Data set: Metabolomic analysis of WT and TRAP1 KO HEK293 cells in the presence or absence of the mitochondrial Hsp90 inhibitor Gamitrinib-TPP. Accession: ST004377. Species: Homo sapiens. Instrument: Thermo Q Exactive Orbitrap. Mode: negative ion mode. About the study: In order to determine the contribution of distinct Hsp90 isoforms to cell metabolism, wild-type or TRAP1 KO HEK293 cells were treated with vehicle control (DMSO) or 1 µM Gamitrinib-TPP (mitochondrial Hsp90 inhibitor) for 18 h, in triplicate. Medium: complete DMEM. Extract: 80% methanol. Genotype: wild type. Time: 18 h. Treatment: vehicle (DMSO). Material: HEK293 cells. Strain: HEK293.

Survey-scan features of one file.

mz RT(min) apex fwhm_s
391.041 16.97 4.4e4 19
236.518 16.97 4.1e4 14
419.114 16.97 3.7e4 19
277.090 16.97 3.5e4 30
369.198 16.97 3.5e4 21
265.999 16.97 3.0e4 12
337.111 16.99 9.1e4 28
155.009 16.99 3.7e4 42
212.929 16.99 3.4e4 65
231.063 16.99 3.3e4 31
413.022 16.99 3.0e4 27
473.039 17.02 4.9e4 15
255.108 17.04 4.4e5 27
302.001 17.06 4.6e4 69
375.067 17.08 6.3e4 27
347.070 17.08 5.1e4 25
174.102 17.08 5.0e4 27
156.078 17.10 3.0e4 25
111.031 17.10 2.8e4 162
194.896 17.15 3.6e4 76
172.966 17.17 3.3e4 9
119.039 17.17 2.8e4 48
192.911 17.23 4.3e5 38
273.883 17.23 4.3e5 33
350.861 17.23 3.7e5 34
196.904 17.23 3.6e5 38
274.881 17.23 1.9e5 31
270.889 17.23 1.0e5 37
428.838 17.23 8.4e4 14
134.895 17.23 4.0e4 35
141.023 17.23 3.9e4 47
193.911 17.23 3.4e4 18
156.042 17.23 3.2e4 89
396.865 17.23 3.2e4 47
372.971 17.23 2.9e4 37
207.051 17.23 2.8e4 10
155.035 17.23 2.8e4 181
118.927 17.25 4.6e4 39
145.087 17.25 3.8e4 323
176.895 17.25 2.8e4 40
